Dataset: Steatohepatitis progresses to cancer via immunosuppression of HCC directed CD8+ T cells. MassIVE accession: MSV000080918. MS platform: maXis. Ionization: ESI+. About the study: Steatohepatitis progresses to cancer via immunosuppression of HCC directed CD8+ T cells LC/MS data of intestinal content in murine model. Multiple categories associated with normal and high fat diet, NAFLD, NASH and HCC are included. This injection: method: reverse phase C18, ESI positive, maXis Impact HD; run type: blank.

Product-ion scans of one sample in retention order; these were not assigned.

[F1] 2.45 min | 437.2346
M/Z	RelativeIntensity
97.969	0.065
141.939	0.065
189.021	0.077
191.023	0.056
194.915	0.049
202.952	0.051
205.038	0.060
257.078	0.049
260.974	0.049
285.149	0.044
296.876	0.084
323.119	0.049
324.885	0.070
332.201	0.044
339.210	0.104
359.253	0.060
364.991	0.046
373.084	0.049
375.219	0.053
376.202	0.086
393.027	0.053
394.070	0.056
405.290	0.060
414.192	0.063
414.893	0.060
415.870	0.072
426.890	0.058
437.231	1.000

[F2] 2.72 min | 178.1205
M/Z	RelativeIntensity
119.045	0.136
156.982	0.092
178.124	1.000

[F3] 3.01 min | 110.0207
M/Z	RelativeIntensity
87.006	0.889
96.011	1.000
96.909	0.244
99.014	0.967
105.015	0.267

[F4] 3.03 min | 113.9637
M/Z	RelativeIntensity
90.951	0.312
100.943	0.123
113.963	1.000

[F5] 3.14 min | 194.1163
M/Z	RelativeIntensity
80.949	1.000
85.066	0.576
116.988	1.000
135.039	0.758
143.049	0.879
148.001	0.758
153.006	0.818
154.952	0.758
167.955	0.485
176.989	0.697

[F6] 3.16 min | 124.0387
M/Z	RelativeIntensity
123.053	0.112
124.038	1.000
124.081	0.121

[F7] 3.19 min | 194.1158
M/Z	RelativeIntensity
109.096	0.092
119.007	0.096
135.043	0.246
136.047	0.180
137.004	0.079
154.979	0.101
167.021	0.048
168.940	0.114
173.981	0.171
177.015	0.083
178.965	0.145
192.014	0.175
194.114	1.000

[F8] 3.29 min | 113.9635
M/Z	RelativeIntensity
83.033	0.152
83.061	0.380
90.949	0.646
113.963	1.000

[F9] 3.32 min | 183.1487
M/Z	RelativeIntensity
97.969	0.123
113.957	0.074
131.976	0.064
133.072	0.051
141.953	0.215
149.013	0.079
155.044	0.059
156.138	0.831
157.141	0.249
158.994	0.064
159.968	0.272
169.982	0.044
170.999	0.069
177.954	0.059
183.147	1.000

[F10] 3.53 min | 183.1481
M/Z	RelativeIntensity
113.968	0.031
118.929	0.031
141.957	0.123
155.971	0.030
156.137	1.000
157.142	0.081
159.964	0.071
161.018	0.033
177.961	0.034
183.147	0.789

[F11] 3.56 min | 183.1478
M/Z	RelativeIntensity
100.077	0.051
113.962	0.109
119.960	0.055
131.003	0.044
136.955	0.043
141.957	0.112
149.015	0.039
156.097	0.063
156.137	1.000
157.139	0.131
158.141	0.053
158.968	0.039
159.970	0.198
161.098	0.058
177.973	0.041
179.110	0.046
183.147	0.700

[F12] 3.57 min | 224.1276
M/Z	RelativeIntensity
152.100	0.067
164.984	0.049
184.947	0.051
190.963	0.064
191.177	0.062
200.964	0.077
207.966	0.064
213.072	0.059
224.129	1.000

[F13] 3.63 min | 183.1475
M/Z	RelativeIntensity
97.968	0.126
101.951	0.104
113.965	0.160
116.002	0.123
116.971	0.076
137.085	0.047
141.956	0.233
144.024	0.069
148.980	0.079
149.988	0.063
156.109	0.101
156.138	0.698
157.140	0.173
158.978	0.069
159.968	0.418
161.096	0.060
161.969	0.079
162.003	0.069
176.986	0.085
181.012	0.079
183.146	1.000

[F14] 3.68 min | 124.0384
M/Z	RelativeIntensity
123.042	0.310
123.095	0.100
124.038	1.000
124.086	0.136

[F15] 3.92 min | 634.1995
M/Z	RelativeIntensity
175.085	0.049
266.961	0.066
273.071	0.044
337.205	0.058
430.852	0.044
446.146	0.042
456.890	0.046
485.243	0.064
498.143	0.049
500.195	0.082
502.259	0.044
503.763	0.047
518.224	0.108
520.263	0.161
536.237	1.000
537.244	0.305
538.273	0.073
542.186	0.046
542.247	0.139
543.247	0.044
554.243	0.119
555.237	0.058
557.570	0.060
575.219	0.049
591.458	0.049
603.068	0.044
618.238	0.109
628.133	0.053

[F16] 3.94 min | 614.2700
M/Z	RelativeIntensity
147.116	0.102
148.003	0.379
199.151	0.186
208.073	0.140
213.128	0.147
283.209	0.095
309.276	0.175
331.148	0.098
337.250	0.228
364.095	0.109
423.517	0.091
462.265	0.849
463.264	0.316
463.359	0.116
464.281	0.126
472.034	0.130
480.281	0.161
484.247	0.446
498.204	0.109
498.284	0.358
501.277	0.130
502.249	0.154
516.295	0.326
520.271	1.000
521.264	0.211
533.330	0.249
538.276	0.130
611.846	0.095

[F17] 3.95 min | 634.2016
M/Z	RelativeIntensity
148.001	0.081
230.116	0.048
350.096	0.066
390.954	0.047
393.042	0.047
423.044	0.050
471.672	0.045
484.199	0.047
498.949	0.056
501.213	0.053
504.242	0.066
505.374	0.058
518.226	0.111
520.229	0.050
520.268	0.116
521.262	0.058
522.208	0.055
522.269	0.055
536.233	1.000
537.238	0.286
538.243	0.093
538.281	0.061
539.199	0.055
542.247	0.141
554.246	0.053
578.057	0.047
607.730	0.047
618.248	0.106

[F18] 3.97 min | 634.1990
M/Z	RelativeIntensity
247.930	0.044
306.078	0.055
321.210	0.045
337.207	0.044
418.044	0.054
423.066	0.047
431.175	0.045
447.098	0.064
482.202	0.052
483.209	0.052
500.215	0.205
518.163	0.076
518.221	0.102
520.271	0.156
534.156	0.045
534.240	0.054
535.243	0.069
536.181	0.060
536.233	1.000
537.200	0.057
537.244	0.161
540.223	0.059
552.191	0.045
554.246	0.124
555.262	0.065
618.234	0.089
619.234	0.148
620.227	0.109

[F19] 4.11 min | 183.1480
M/Z	RelativeIntensity
81.073	0.084
98.974	0.065
113.961	0.090
115.964	0.065
115.977	0.090
121.007	0.056
121.030	0.118
133.963	0.078
138.134	0.127
141.953	0.242
149.063	0.102
150.032	0.115
156.138	1.000
157.142	0.134
157.959	0.059
158.021	0.068
159.008	0.043
159.940	0.050
159.967	0.342
164.982	0.065
165.014	0.078
166.131	0.102
176.983	0.034
177.978	0.177
183.145	0.947

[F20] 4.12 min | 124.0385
M/Z	RelativeIntensity
113.962	0.049
124.038	1.000

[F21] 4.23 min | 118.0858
M/Z	RelativeIntensity
105.018	0.096
118.087	1.000

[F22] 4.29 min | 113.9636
M/Z	RelativeIntensity
112.988	0.744
113.948	0.279
113.964	1.000
114.087	0.512

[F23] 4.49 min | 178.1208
M/Z	RelativeIntensity
91.054	0.114
104.009	0.094
119.047	0.086
150.013	0.090
158.992	0.082
159.015	0.102
167.020	0.110
178.120	1.000

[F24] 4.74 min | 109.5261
M/Z	RelativeIntensity
87.006	0.146
87.500	0.058
89.510	0.051
95.510	0.055
96.007	0.089
97.515	0.109
98.512	1.000
99.949	0.055
101.722	0.033

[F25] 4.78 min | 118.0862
M/Z	RelativeIntensity
101.059	0.067
118.087	1.000

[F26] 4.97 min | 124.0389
M/Z	RelativeIntensity
96.043	0.046
124.040	1.000

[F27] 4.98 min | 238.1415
M/Z	RelativeIntensity
94.071	0.037
110.064	0.036
135.099	0.054
178.120	0.513
190.959	0.051
197.118	0.071
200.952	0.036
203.055	0.023
206.128	0.042
210.901	0.040
213.946	0.060
214.020	0.029
214.993	0.096
221.107	0.036
225.122	0.060
233.002	0.020
238.140	1.000

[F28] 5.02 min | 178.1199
M/Z	RelativeIntensity
119.053	0.179
132.004	0.071
155.967	0.075
159.003	0.099
165.948	0.099
167.023	0.270
178.120	1.000

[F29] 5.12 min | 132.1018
M/Z	RelativeIntensity
86.098	1.000
112.029	0.155
116.002	0.068
120.025	0.074
132.100	0.967

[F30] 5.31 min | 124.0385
M/Z	RelativeIntensity
79.053	0.025
124.038	1.000

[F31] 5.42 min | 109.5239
M/Z	RelativeIntensity
86.007	0.354
87.006	1.000
97.010	0.512
97.030	0.281
99.951	0.232

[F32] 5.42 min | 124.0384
M/Z	RelativeIntensity
84.959	0.028
124.038	1.000

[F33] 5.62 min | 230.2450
M/Z	RelativeIntensity
150.016	0.055
177.025	0.134
187.964	0.146
195.121	0.110
207.134	0.161
212.230	0.114
213.187	0.122
214.120	0.098
230.247	1.000

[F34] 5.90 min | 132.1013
M/Z	RelativeIntensity
81.960	0.093
85.929	0.176
86.098	1.000
132.104	0.967

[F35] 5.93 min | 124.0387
M/Z	RelativeIntensity
105.047	0.047
124.039	1.000

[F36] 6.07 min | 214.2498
M/Z	RelativeIntensity
81.072	0.124
84.959	0.103
125.985	0.077
131.929	0.098
132.891	0.103
133.092	0.094
139.145	0.094
143.989	0.085
149.938	0.231
151.937	0.107
151.979	0.094
169.080	0.098
172.955	0.103
191.966	0.051
195.080	0.081
202.979	0.111
209.969	0.154
212.131	0.111
214.251	1.000

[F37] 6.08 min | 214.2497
M/Z	RelativeIntensity
95.084	0.166
125.992	0.115
134.882	0.120
149.006	0.092
149.119	0.092
149.940	0.060
152.115	0.097
167.948	0.147
172.953	0.083
191.998	0.097
205.076	0.106
214.253	1.000

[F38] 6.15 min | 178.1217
M/Z	RelativeIntensity
98.977	0.079
119.046	0.205
130.983	0.067
137.017	0.079
148.987	0.044
149.010	0.138
157.046	0.065
161.093	0.050
166.063	0.067
167.019	0.117
178.120	1.000

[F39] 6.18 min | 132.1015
M/Z	RelativeIntensity
86.097	1.000
113.962	0.080
117.023	0.055
132.104	0.763

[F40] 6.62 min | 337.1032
M/Z	RelativeIntensity
107.082	0.082
119.083	0.069
125.032	0.079
144.122	0.072
149.011	0.063
173.121	0.076
175.047	0.082
191.146	0.057
195.075	0.151
200.022	0.097
206.973	0.151
208.908	0.085
226.939	0.047
252.804	0.050
253.013	0.057
262.011	0.041
279.011	0.072
293.082	0.044
301.132	0.079
305.038	0.123
309.171	0.047
311.187	0.050
312.024	0.050
315.215	0.069
335.153	0.038
337.105	1.000

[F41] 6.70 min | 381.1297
M/Z	RelativeIntensity
142.937	0.052
149.011	0.055
161.958	0.081
163.916	0.094
165.086	0.097
184.052	0.089
228.986	0.042
229.045	0.047
236.052	0.068
237.980	0.071
250.933	0.050
254.089	0.092
305.980	0.055
315.110	0.076
319.174	0.047
329.192	0.047
332.223	0.055
333.279	0.123
339.211	0.052
339.222	0.063
341.244	0.092
342.671	0.052
343.193	0.052
343.352	0.063
363.007	0.047
379.192	0.050
379.252	0.105
381.127	1.000

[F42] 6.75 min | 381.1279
M/Z	RelativeIntensity
108.019	0.050
175.030	0.044
185.022	0.034
211.943	0.039
237.178	0.053
249.150	0.033
250.118	0.048
295.186	0.023
304.983	0.027
311.190	0.111
324.044	0.030
324.206	0.030
328.923	0.052
331.211	0.030
333.259	0.044
335.172	0.036
341.175	0.027
354.175	0.031
356.203	0.058
359.207	0.036
361.018	0.036
361.233	0.031
379.247	0.028
379.272	0.023
381.131	1.000

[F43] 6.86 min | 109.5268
M/Z	RelativeIntensity
87.006	1.000
90.948	0.137
96.010	0.438
97.011	0.142

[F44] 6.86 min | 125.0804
M/Z	RelativeIntensity
80.045	0.207
84.959	0.598
96.046	0.342
102.973	0.402
112.955	0.256
117.953	0.146
123.049	0.342
125.082	1.000

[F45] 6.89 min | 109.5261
M/Z	RelativeIntensity
81.938	0.238
87.007	0.552
96.012	1.000
98.021	0.276
108.015	0.114

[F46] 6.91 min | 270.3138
M/Z	RelativeIntensity
141.982	0.486
158.194	0.486
159.013	1.000
186.219	0.648
186.945	0.432
188.859	0.621
194.980	0.540
233.042	0.568
233.073	0.568

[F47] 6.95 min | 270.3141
M/Z	RelativeIntensity
109.037	0.055
136.930	0.053
149.013	0.031
152.974	0.053
157.159	0.053
159.007	0.036
172.943	0.050
183.089	0.072
184.986	0.050
195.131	0.096
205.006	0.079
218.109	0.103
229.210	0.050
230.928	0.048
243.104	0.053
246.007	0.046
249.140	0.115
270.313	1.000

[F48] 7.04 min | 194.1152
M/Z	RelativeIntensity
93.072	0.090
103.024	0.048
131.002	0.148
134.878	0.103
135.044	0.283
149.011	0.084
152.115	0.051
152.926	0.042
167.018	0.061
168.949	0.077
176.998	0.096
177.017	0.071
178.982	0.055
194.111	1.000

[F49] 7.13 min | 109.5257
M/Z	RelativeIntensity
77.997	0.457
86.008	0.729
87.005	0.963
96.008	1.000
98.015	0.284
99.009	0.383

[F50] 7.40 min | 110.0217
M/Z	RelativeIntensity
87.007	0.612
97.015	0.775
98.013	0.408
99.015	1.000
106.015	0.388
108.023	0.694

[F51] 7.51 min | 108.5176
M/Z	RelativeIntensity
86.003	0.146
87.004	0.245
88.489	0.164
89.014	0.173
96.527	0.136
98.511	1.000
98.568	0.050
98.712	0.114
105.529	0.159
